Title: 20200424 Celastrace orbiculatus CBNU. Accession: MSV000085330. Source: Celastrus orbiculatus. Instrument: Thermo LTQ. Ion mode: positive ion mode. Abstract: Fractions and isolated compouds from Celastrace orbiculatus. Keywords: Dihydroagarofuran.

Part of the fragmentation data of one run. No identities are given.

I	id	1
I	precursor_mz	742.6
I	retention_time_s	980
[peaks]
349.3(2)
407.3(1)
429.3(1)
447.4(1)
449.4(20)
461.4(6)
481.3(1)
515.4(1)
531.3(2)
621.6(3)
639.5(16)
657.5(78)
671.5(1)
675.5(100)
689.6(2)
693.6(1)
707.6(1)
END

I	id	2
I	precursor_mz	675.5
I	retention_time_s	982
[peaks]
265.2(5)
331.4(2)
349.3(2)
387.3(2)
405.2(5)
443.5(2)
447.5(2)
449.3(12)
461.5(9)
469.4(2)
487.6(2)
497.4(3)
513.5(2)
515.5(7)
603.6(2)
621.5(9)
639.5(31)
657.6(100)
END

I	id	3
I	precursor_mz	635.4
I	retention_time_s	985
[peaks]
219.0(9)
221.0(39)
223.3(7)
265.1(20)
309.2(29)
327.3(14)
353.2(52)
371.4(27)
397.3(42)
415.4(18)
441.3(46)
459.4(29)
485.2(13)
503.5(13)
529.5(17)
547.6(49)
591.6(100)
617.4(8)
END

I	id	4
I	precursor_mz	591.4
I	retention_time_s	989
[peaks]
177.0(79)
221.1(58)
223.2(21)
265.2(75)
267.3(22)
283.0(19)
309.1(98)
311.3(18)
327.2(33)
353.4(62)
371.3(21)
397.3(61)
415.4(19)
441.3(43)
459.5(57)
503.5(89)
547.5(100)
573.5(14)
END

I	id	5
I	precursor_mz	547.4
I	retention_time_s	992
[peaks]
177.0(73)
221.1(47)
223.1(7)
265.1(66)
267.2(8)
283.3(14)
309.2(63)
311.2(10)
327.4(24)
353.2(50)
371.3(28)
397.4(29)
415.3(27)
441.2(18)
459.4(91)
485.3(13)
503.4(100)
529.5(26)
END

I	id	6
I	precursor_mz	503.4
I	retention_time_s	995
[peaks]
175.1(10)
177.0(100)
219.1(8)
221.1(53)
223.2(6)
248.7(3)
265.1(28)
267.1(8)
283.3(15)
309.2(39)
327.3(15)
353.2(18)
371.4(31)
397.2(29)
415.4(60)
441.2(12)
459.4(56)
485.3(28)
END

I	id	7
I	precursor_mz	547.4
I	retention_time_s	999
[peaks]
175.0(17)
177.1(100)
221.2(49)
223.1(7)
265.2(74)
267.3(10)
283.3(23)
309.2(38)
311.3(7)
327.3(26)
353.2(43)
371.4(25)
397.3(37)
415.4(41)
441.2(23)
459.5(76)
503.4(98)
529.2(24)
END

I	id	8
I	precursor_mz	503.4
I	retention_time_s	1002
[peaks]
175.1(15)
177.0(91)
219.1(11)
221.1(60)
223.1(10)
239.2(10)
263.2(8)
265.2(55)
267.3(7)
283.2(11)
309.3(62)
327.3(11)
353.3(32)
371.4(21)
397.3(39)
415.4(100)
459.4(99)
485.2(24)
END

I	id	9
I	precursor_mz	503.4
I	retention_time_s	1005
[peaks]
175.0(10)
177.1(100)
219.2(6)
221.1(58)
223.2(11)
239.3(15)
265.2(42)
267.1(16)
283.3(13)
309.2(43)
327.3(7)
353.2(28)
371.4(19)
397.3(27)
415.4(78)
441.3(8)
459.4(99)
485.5(14)
END

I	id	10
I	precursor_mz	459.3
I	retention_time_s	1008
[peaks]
130.9(5)
133.0(54)
175.0(15)
177.0(100)
221.0(48)
223.1(11)
239.2(9)
265.2(50)
267.1(6)
283.2(14)
307.5(3)
309.3(39)
327.2(23)
353.3(43)
371.3(73)
397.3(12)
415.3(91)
441.4(13)
END

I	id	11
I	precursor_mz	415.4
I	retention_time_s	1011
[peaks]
130.9(3)
132.9(100)
175.1(4)
177.0(94)
179.1(2)
195.2(4)
219.1(5)
221.0(51)
223.1(3)
239.2(8)
265.1(34)
267.2(2)
283.2(10)
309.2(34)
327.2(66)
353.3(10)
371.3(58)
397.3(21)
END

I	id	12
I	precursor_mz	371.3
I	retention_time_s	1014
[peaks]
131.0(2)
133.0(100)
161.2(1)
175.1(6)
176.9(87)
179.0(1)
195.1(2)
221.1(23)
223.0(1)
239.1(3)
265.2(22)
267.2(2)
283.2(40)
309.2(7)
327.3(29)
353.3(14)
END

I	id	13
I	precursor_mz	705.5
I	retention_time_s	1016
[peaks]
235.0(10)
247.3(17)
265.2(12)
279.1(11)
289.2(10)
291.3(100)
299.2(19)
309.1(20)
317.4(10)
335.4(27)
343.3(22)
353.0(11)
397.4(12)
441.3(9)
485.5(14)
579.4(28)
617.6(17)
661.5(28)
END

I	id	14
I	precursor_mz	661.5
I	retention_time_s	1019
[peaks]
209.0(6)
235.1(13)
247.2(14)
255.1(9)
265.2(6)
273.5(6)
289.3(6)
291.2(100)
309.2(7)
317.5(11)
323.2(6)
335.2(34)
343.3(8)
353.3(8)
379.2(8)
535.4(26)
573.5(26)
617.5(25)
END

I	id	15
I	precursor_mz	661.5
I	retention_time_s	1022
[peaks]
235.1(16)
247.2(26)
255.2(10)
265.2(16)
289.1(10)
291.2(100)
299.3(16)
309.3(18)
317.2(15)
323.2(13)
335.3(46)
343.3(17)
353.2(11)
397.4(11)
529.3(11)
535.4(44)
573.5(28)
617.6(33)
END

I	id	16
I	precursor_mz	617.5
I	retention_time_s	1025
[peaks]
177.0(11)
219.1(8)
221.1(21)
235.1(12)
247.3(27)
265.1(12)
279.2(9)
289.2(9)
291.3(100)
299.2(29)
305.2(12)
317.3(15)
335.3(53)
359.3(10)
403.3(9)
491.4(48)
529.5(30)
573.5(31)
END

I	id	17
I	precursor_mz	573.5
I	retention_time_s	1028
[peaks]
175.1(5)
177.0(7)
221.1(9)
235.2(13)
247.3(11)
253.2(5)
255.2(12)
265.1(9)
273.2(5)
279.2(6)
291.2(100)
317.3(6)
335.2(19)
359.3(11)
379.3(6)
447.3(54)
485.4(16)
529.5(14)
END

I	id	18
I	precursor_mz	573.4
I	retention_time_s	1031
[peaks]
175.1(8)
177.1(7)
191.1(5)
221.1(7)
235.2(17)
247.3(9)
253.1(4)
255.2(12)
289.4(5)
291.2(100)
317.4(7)
323.1(7)
335.3(24)
359.3(14)
379.1(4)
447.3(44)
485.4(13)
529.4(14)
END

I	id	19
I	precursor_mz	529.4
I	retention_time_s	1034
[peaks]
165.0(6)
177.0(13)
190.9(7)
209.1(10)
211.1(5)
221.1(5)
235.1(8)
247.2(24)
273.3(6)
279.3(9)
291.3(60)
315.3(16)
317.3(9)
335.2(53)
359.3(9)
403.3(100)
441.4(12)
485.3(14)
END

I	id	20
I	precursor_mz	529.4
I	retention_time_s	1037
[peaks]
164.9(7)
177.1(10)
191.0(6)
209.1(12)
211.1(5)
221.1(6)
235.1(4)
247.3(16)
279.1(7)
291.3(49)
297.2(4)
315.3(12)
317.4(9)
335.3(45)
359.3(9)
403.3(100)
441.4(9)
485.5(13)
END

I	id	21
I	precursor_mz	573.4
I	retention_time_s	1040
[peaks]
165.0(5)
177.0(8)
191.1(4)
209.0(7)
235.1(11)
247.3(11)
253.2(5)
255.1(13)
279.2(6)
291.3(100)
317.4(6)
323.2(5)
335.2(15)
359.2(13)
403.3(8)
447.3(82)
485.4(16)
529.4(16)
END

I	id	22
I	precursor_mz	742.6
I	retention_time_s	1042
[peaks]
349.3(2)
389.3(1)
407.4(3)
429.4(1)
431.3(1)
443.4(2)
447.4(2)
449.4(19)
461.4(9)
515.4(1)
531.3(2)
621.6(4)
639.6(17)
657.5(100)
675.5(98)
689.5(3)
693.4(2)
707.4(2)
END

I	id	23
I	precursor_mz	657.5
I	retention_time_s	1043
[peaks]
265.2(8)
387.3(10)
429.4(8)
431.5(5)
443.5(7)
449.4(15)
451.5(8)
469.5(8)
479.5(7)
487.5(8)
497.6(16)
515.4(6)
577.5(6)
595.6(8)
603.5(13)
613.6(5)
621.6(51)
639.5(100)
END

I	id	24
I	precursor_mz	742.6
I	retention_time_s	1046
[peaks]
349.2(2)
389.5(1)
407.5(2)
429.5(1)
443.5(1)
447.5(2)
449.4(21)
461.4(11)
515.5(1)
531.3(2)
621.5(4)
639.0(1)
639.6(16)
657.5(93)
675.5(100)
689.5(3)
693.6(2)
707.4(3)
END

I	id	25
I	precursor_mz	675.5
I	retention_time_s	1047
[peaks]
265.2(5)
313.3(2)
321.3(2)
387.3(2)
405.3(6)
431.3(1)
447.5(2)
449.3(11)
461.4(14)
479.5(2)
487.4(2)
497.4(2)
513.4(3)
515.5(6)
603.6(2)
621.5(9)
639.6(25)
657.6(100)
END

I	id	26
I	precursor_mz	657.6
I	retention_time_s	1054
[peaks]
331.4(4)
389.1(4)
427.4(5)
429.5(9)
433.5(4)
443.4(9)
449.2(15)
469.3(4)
493.6(4)
503.6(4)
561.6(4)
565.6(4)
583.6(5)
595.6(7)
603.6(6)
613.8(6)
621.7(16)
639.6(100)
END

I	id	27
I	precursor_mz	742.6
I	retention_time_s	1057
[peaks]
349.2(2)
407.3(2)
429.5(2)
443.5(1)
447.4(2)
449.3(22)
461.4(10)
515.5(1)
531.2(2)
621.6(3)
639.6(17)
657.5(98)
675.5(100)
689.5(2)
693.5(2)
707.5(2)
END

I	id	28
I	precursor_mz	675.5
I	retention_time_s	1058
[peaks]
265.3(4)
331.3(2)
387.2(1)
405.4(4)
443.5(1)
447.5(3)
449.4(7)
461.5(12)
469.4(2)
487.4(2)
497.6(2)
515.5(4)
585.5(1)
603.7(2)
613.5(2)
621.5(8)
639.5(33)
657.5(100)
END

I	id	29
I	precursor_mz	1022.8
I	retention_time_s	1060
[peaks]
389.4(4)
429.4(7)
431.4(6)
443.4(6)
449.4(38)
497.4(5)
515.3(7)
531.3(5)
603.5(8)
621.6(41)
639.5(76)
653.6(5)
657.5(100)
671.6(8)
741.6(43)
937.8(61)
955.8(87)
973.8(8)
END

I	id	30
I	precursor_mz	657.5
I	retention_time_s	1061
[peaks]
261.4(3)
389.6(4)
425.5(4)
429.4(5)
435.5(3)
443.4(13)
445.4(2)
449.4(8)
469.5(3)
487.6(3)
513.3(4)
515.4(2)
565.7(3)
577.7(4)
595.6(6)
613.7(6)
621.6(23)
639.6(100)
END

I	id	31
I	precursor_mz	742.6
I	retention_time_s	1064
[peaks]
331.3(1)
349.3(1)
407.4(2)
429.4(2)
443.4(2)
447.4(2)
449.4(22)
461.4(11)
481.4(1)
515.3(1)
531.5(2)
621.6(4)
639.6(19)
657.5(99)
675.5(100)
689.5(4)
693.7(1)
707.4(2)
END

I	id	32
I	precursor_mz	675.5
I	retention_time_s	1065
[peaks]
222.9(1)
265.2(3)
403.5(1)
405.3(4)
407.5(1)
429.4(1)
431.4(2)
447.4(2)
449.4(10)
461.5(15)
487.4(1)
513.5(2)
515.6(6)
531.5(2)
603.4(2)
621.6(12)
639.6(25)
657.5(100)
END

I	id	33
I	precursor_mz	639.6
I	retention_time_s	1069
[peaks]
215.0(5)
291.1(4)
331.4(5)
371.3(6)
425.3(5)
437.6(4)
453.3(5)
469.4(15)
495.3(4)
515.6(4)
529.4(5)
531.5(4)
565.6(4)
577.6(16)
585.6(4)
595.7(29)
603.5(19)
621.6(100)
END

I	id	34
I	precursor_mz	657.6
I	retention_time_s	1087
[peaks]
223.0(3)
247.3(3)
425.4(10)
429.5(4)
443.6(10)
449.4(5)
451.6(6)
469.4(4)
497.6(3)
537.7(3)
561.8(3)
565.4(3)
577.5(6)
595.6(3)
603.5(4)
613.7(5)
621.7(13)
639.6(100)
END

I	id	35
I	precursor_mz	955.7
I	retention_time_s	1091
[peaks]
301.3(3)
303.4(2)
319.4(3)
341.5(2)
425.5(4)
427.7(2)
443.7(2)
471.5(2)
497.5(3)
515.4(3)
531.5(2)
595.5(2)
603.5(3)
621.5(16)
639.7(21)
657.7(14)
741.7(45)
937.8(100)
END

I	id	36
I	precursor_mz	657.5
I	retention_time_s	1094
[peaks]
227.2(3)
293.4(4)
389.4(4)
397.6(3)
411.4(4)
415.3(3)
425.4(5)
429.6(7)
443.3(4)
449.2(15)
451.5(4)
469.3(6)
531.7(3)
595.7(4)
603.7(4)
613.7(4)
621.7(14)
639.5(100)
END

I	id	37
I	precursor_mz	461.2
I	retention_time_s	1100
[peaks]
131.0(2)
145.0(5)
157.1(3)
159.1(33)
161.0(2)
167.0(7)
173.1(4)
175.0(6)
189.1(4)
199.1(12)
217.2(95)
235.2(18)
281.1(9)
321.3(8)
339.2(100)
443.1(2)
END

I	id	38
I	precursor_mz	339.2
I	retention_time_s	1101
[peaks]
104.9(2)
108.9(2)
133.0(1)
142.9(1)
157.0(2)
159.1(15)
161.0(3)
173.0(3)
175.1(7)
189.2(5)
199.1(17)
217.2(100)
271.2(1)
281.2(2)
311.2(2)
321.3(20)
END

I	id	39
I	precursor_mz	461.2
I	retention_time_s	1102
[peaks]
131.0(1)
143.0(1)
145.0(3)
157.0(2)
159.0(27)
161.0(2)
167.1(7)
173.1(3)
175.0(5)
189.1(4)
199.1(12)
217.1(93)
235.2(16)
281.1(6)
321.2(9)
339.2(100)
443.3(3)
END

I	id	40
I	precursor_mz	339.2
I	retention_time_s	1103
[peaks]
104.9(4)
108.9(3)
131.0(1)
143.0(2)
145.0(1)
147.1(1)
159.1(18)
161.1(2)
173.1(4)
175.1(7)
189.1(7)
199.1(16)
217.1(100)
281.1(3)
293.3(1)
311.2(2)
321.2(20)
END

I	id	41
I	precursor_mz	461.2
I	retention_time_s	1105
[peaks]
131.0(1)
145.0(4)
157.1(2)
159.1(29)
161.1(2)
167.1(6)
173.1(4)
175.1(7)
189.2(4)
199.1(12)
217.1(92)
235.2(17)
281.1(9)
321.2(9)
339.1(100)
420.2(1)
443.4(3)
END

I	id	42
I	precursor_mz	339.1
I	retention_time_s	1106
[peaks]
104.9(4)
108.9(3)
117.0(1)
131.0(2)
143.0(2)
157.0(1)
159.1(16)
161.0(3)
173.1(4)
175.1(8)
189.2(6)
199.1(16)
201.2(2)
213.1(2)
217.1(100)
281.2(2)
311.2(3)
321.3(23)
END

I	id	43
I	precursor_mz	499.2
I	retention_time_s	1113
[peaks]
157.0(7)
173.1(6)
175.1(9)
197.1(18)
215.1(100)
233.2(15)
257.2(9)
259.3(6)
279.1(12)
295.2(12)
317.3(7)
335.3(28)
337.2(50)
355.2(13)
377.3(6)
397.2(44)
439.3(24)
457.0(6)
END

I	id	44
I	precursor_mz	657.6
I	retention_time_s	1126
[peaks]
227.2(4)
261.2(4)
387.5(7)
389.3(4)
399.6(4)
425.4(4)
427.6(5)
429.5(9)
443.6(5)
449.3(7)
451.3(3)
513.4(3)
547.4(3)
577.7(3)
595.6(13)
613.6(6)
621.7(21)
639.6(100)
END

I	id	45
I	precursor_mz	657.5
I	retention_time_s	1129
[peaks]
305.2(5)
319.1(4)
331.3(8)
359.5(4)
389.3(4)
407.6(7)
429.3(7)
431.6(4)
443.4(8)
449.5(13)
469.4(5)
473.4(3)
513.6(6)
565.5(4)
595.6(4)
613.6(4)
621.6(13)
639.6(100)
END

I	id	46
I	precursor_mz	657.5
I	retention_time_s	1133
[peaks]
205.2(3)
261.2(3)
305.3(3)
321.3(6)
329.4(5)
331.3(3)
425.6(8)
443.4(11)
449.4(6)
453.5(3)
487.5(4)
513.6(7)
577.6(6)
595.6(5)
603.6(3)
613.6(5)
621.6(12)
639.6(100)
END

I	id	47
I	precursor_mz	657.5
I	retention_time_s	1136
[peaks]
247.1(4)
329.3(4)
331.3(4)
403.5(5)
425.5(7)
437.4(6)
439.6(3)
443.5(11)
449.5(10)
463.5(4)
469.5(7)
473.6(5)
547.5(6)
595.6(4)
603.7(9)
613.6(4)
621.6(15)
639.6(100)
END

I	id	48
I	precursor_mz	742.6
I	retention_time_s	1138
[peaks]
349.3(2)
407.4(2)
449.4(10)
461.4(3)
487.4(1)
621.6(1)
639.5(9)
657.5(61)
675.5(100)
689.5(3)
707.5(3)
END

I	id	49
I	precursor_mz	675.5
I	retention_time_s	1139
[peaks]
265.2(5)
331.3(1)
349.2(3)
387.3(2)
405.2(5)
431.3(2)
449.4(14)
461.5(6)
469.5(2)
487.4(2)
497.4(3)
513.5(2)
515.5(7)
585.5(1)
603.6(3)
621.6(11)
639.5(28)
657.5(100)
END

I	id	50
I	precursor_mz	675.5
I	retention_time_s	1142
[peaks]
265.2(5)
331.3(2)
349.3(2)
387.2(2)
405.3(4)
407.4(2)
413.4(1)
431.3(2)
449.4(12)
461.4(6)
487.4(2)
497.5(2)
513.5(2)
515.4(7)
603.7(3)
621.6(13)
639.5(32)
657.5(100)
END

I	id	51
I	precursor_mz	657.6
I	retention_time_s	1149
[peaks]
307.3(5)
331.4(4)
389.3(4)
425.5(8)
429.5(10)
443.5(8)
449.2(9)
469.4(6)
473.7(4)
485.5(5)
487.5(8)
513.4(4)
543.6(4)
577.7(4)
595.6(7)
613.8(11)
621.5(11)
639.6(100)
END

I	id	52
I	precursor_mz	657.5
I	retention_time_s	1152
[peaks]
305.2(3)
307.1(4)
349.4(6)
389.3(3)
405.2(3)
425.3(4)
429.4(14)
433.5(3)
443.7(3)
455.5(5)
473.5(4)
513.5(5)
531.4(3)
577.5(5)
603.7(11)
613.7(3)
621.6(16)
639.6(100)
END

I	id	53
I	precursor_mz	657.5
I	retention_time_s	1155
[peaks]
239.4(3)
251.2(3)
329.3(5)
359.6(5)
387.3(4)
389.4(3)
405.4(3)
425.6(5)
443.6(8)
449.5(11)
451.4(3)
455.6(4)
469.5(4)
473.7(3)
497.6(5)
595.6(5)
621.5(21)
639.6(100)
END

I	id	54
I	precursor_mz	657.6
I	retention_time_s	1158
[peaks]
281.4(3)
329.2(4)
389.7(5)
411.4(3)
425.4(13)
429.5(10)
443.5(15)
449.4(13)
451.5(4)
489.7(3)
495.5(3)
513.3(4)
531.2(3)
585.6(7)
595.6(9)
603.6(4)
621.6(19)
639.6(100)
END

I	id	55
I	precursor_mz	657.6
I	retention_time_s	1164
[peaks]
299.2(5)
331.4(10)
389.4(7)
425.4(10)
427.5(5)
429.5(6)
443.5(11)
449.5(5)
451.3(4)
453.6(6)
469.5(6)
513.5(7)
531.6(3)
595.6(5)
603.6(11)
613.5(4)
621.6(19)
639.6(100)
END

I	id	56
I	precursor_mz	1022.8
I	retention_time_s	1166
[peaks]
425.4(7)
429.5(5)
431.3(5)
443.3(7)
449.4(42)
513.5(5)
515.5(7)
595.6(6)
603.5(7)
621.6(38)
639.6(88)
657.5(100)
671.6(8)
741.6(43)
937.2(5)
937.9(53)
955.8(75)
973.8(11)
END

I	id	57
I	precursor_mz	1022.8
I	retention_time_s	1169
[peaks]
425.4(6)
429.4(4)
431.2(6)
443.5(7)
449.3(44)
451.5(5)
513.5(5)
515.4(9)
531.5(5)
603.5(7)
621.6(45)
639.6(95)
657.5(100)
671.6(9)
741.6(46)
937.8(65)
955.7(83)
973.7(10)
END

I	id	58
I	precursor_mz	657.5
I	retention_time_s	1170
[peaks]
247.3(3)
281.3(3)
331.5(4)
425.3(4)
429.3(8)
433.3(3)
443.4(7)
449.3(10)
469.5(5)
487.3(4)
497.3(3)
513.4(4)
531.3(3)
595.6(7)
603.5(4)
613.6(6)
621.6(16)
639.5(100)
END

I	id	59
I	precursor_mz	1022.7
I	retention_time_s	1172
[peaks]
331.3(5)
425.4(5)
431.4(8)
443.4(8)
449.4(47)
451.4(5)
513.4(5)
515.5(9)
595.6(6)
603.6(11)
621.6(42)
639.5(87)
657.5(100)
671.6(8)
741.6(52)
937.8(69)
955.7(94)
973.9(11)
END

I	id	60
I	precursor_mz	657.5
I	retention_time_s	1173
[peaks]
307.3(5)
329.6(6)
369.2(8)
425.5(4)
429.6(4)
443.4(15)
449.5(8)
469.5(4)
471.4(5)
511.6(4)
513.4(5)
525.6(4)
531.6(5)
577.5(6)
596.0(4)
613.6(5)
621.6(32)
639.6(100)
END

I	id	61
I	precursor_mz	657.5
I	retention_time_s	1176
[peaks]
291.3(4)
305.3(4)
329.4(4)
389.4(4)
409.3(5)
411.3(4)
425.5(5)
429.5(11)
443.4(5)
449.4(9)
513.4(4)
531.5(5)
577.6(9)
595.8(10)
603.6(5)
613.7(7)
621.6(18)
639.6(100)
END

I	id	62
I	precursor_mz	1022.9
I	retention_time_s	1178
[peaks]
331.3(5)
425.4(5)
429.4(5)
431.3(6)
443.3(8)
449.4(43)
515.5(8)
595.6(4)
603.6(6)
621.6(43)
639.5(81)
657.5(100)
671.6(5)
741.7(39)
919.7(5)
937.8(65)
955.7(94)
973.8(10)
END

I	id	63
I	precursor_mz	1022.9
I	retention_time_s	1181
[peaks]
405.4(6)
425.5(5)
429.5(5)
431.4(9)
443.5(7)
449.4(47)
497.4(7)
515.4(6)
531.4(6)
603.6(6)
621.6(42)
639.5(89)
657.5(100)
671.5(8)
741.6(50)
937.8(72)
955.7(90)
973.7(10)
END

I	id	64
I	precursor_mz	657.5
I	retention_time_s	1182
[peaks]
211.1(4)
223.3(5)
263.2(3)
319.3(5)
365.2(3)
389.4(5)
425.4(10)
429.3(4)
443.4(11)
449.2(5)
451.7(3)
487.4(4)
513.6(5)
531.5(6)
565.6(3)
613.5(3)
621.5(23)
639.5(100)
END

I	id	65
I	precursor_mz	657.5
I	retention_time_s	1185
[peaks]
303.2(5)
307.3(5)
363.2(5)
377.4(4)
387.3(4)
425.4(7)
429.5(5)
443.5(9)
449.4(14)
469.5(4)
487.5(6)
495.5(4)
513.4(6)
577.6(6)
595.6(5)
603.7(6)
621.5(21)
639.6(100)
END

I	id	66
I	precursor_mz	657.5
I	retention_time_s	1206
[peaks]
197.1(3)
261.3(4)
313.4(6)
331.4(8)
387.4(3)
425.4(4)
429.5(4)
443.5(4)
449.4(7)
469.4(5)
487.5(4)
495.6(5)
497.5(4)
513.6(3)
579.8(4)
613.6(12)
621.5(11)
639.6(100)
END

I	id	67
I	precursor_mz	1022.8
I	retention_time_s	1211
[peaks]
413.4(5)
425.4(7)
429.4(6)
431.4(5)
443.4(10)
449.4(45)
515.4(9)
577.6(5)
595.7(6)
603.5(5)
621.5(40)
639.5(89)
657.6(100)
671.6(6)
741.6(47)
937.8(70)
955.8(84)
973.8(9)
END

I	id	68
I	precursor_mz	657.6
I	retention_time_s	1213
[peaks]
301.4(4)
387.3(4)
405.2(4)
411.6(4)
425.4(8)
429.3(5)
443.2(4)
445.6(4)
449.2(15)
469.4(5)
487.6(4)
497.7(4)
513.3(6)
595.3(5)
595.9(6)
613.8(10)
621.6(22)
639.6(100)
END

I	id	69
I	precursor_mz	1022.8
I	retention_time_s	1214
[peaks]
331.3(5)
431.5(7)
443.5(9)
449.4(47)
497.5(5)
515.3(7)
531.4(5)
595.6(5)
603.5(5)
621.5(44)
639.6(89)
657.5(100)
671.6(6)
741.6(49)
919.8(5)
937.8(64)
955.7(81)
973.9(9)
END

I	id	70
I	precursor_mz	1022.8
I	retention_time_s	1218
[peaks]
331.3(7)
429.4(7)
431.5(8)
443.5(8)
449.4(48)
497.4(6)
515.3(11)
531.4(6)
595.6(7)
603.5(7)
621.5(50)
639.5(90)
657.5(100)
671.6(7)
741.7(54)
937.7(73)
955.7(98)
973.7(12)
END

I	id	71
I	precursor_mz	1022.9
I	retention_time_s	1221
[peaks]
429.5(6)
431.4(7)
443.3(6)
449.4(45)
497.5(6)
515.4(8)
531.4(7)
595.6(6)
603.6(9)
621.6(44)
639.6(86)
657.6(100)
671.7(6)
741.7(43)
919.7(5)
937.8(67)
955.7(94)
973.7(14)
END

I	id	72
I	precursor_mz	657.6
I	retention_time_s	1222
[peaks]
233.3(3)
307.4(4)
313.4(5)
357.7(3)
359.3(5)
425.5(11)
429.5(4)
435.4(4)
441.7(3)
443.5(7)
449.3(10)
451.5(3)
577.5(3)
595.6(9)
603.6(5)
613.6(5)
621.5(14)
639.5(100)
END

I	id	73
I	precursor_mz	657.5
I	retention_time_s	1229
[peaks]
207.1(4)
289.3(5)
319.3(5)
411.5(4)
425.4(4)
426.6(4)
429.4(6)
443.5(6)
449.5(10)
455.5(3)
477.5(5)
513.3(7)
547.5(8)
595.6(5)
603.5(15)
613.4(7)
621.6(23)
639.5(100)
END

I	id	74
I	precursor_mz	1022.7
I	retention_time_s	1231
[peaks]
425.5(5)
429.5(6)
431.4(7)
443.4(7)
449.4(42)
497.4(7)
515.3(9)
531.3(5)
603.5(5)
621.6(43)
639.6(90)
653.6(5)
657.6(100)
671.6(6)
741.6(56)
937.8(68)
955.7(85)
973.8(11)
END
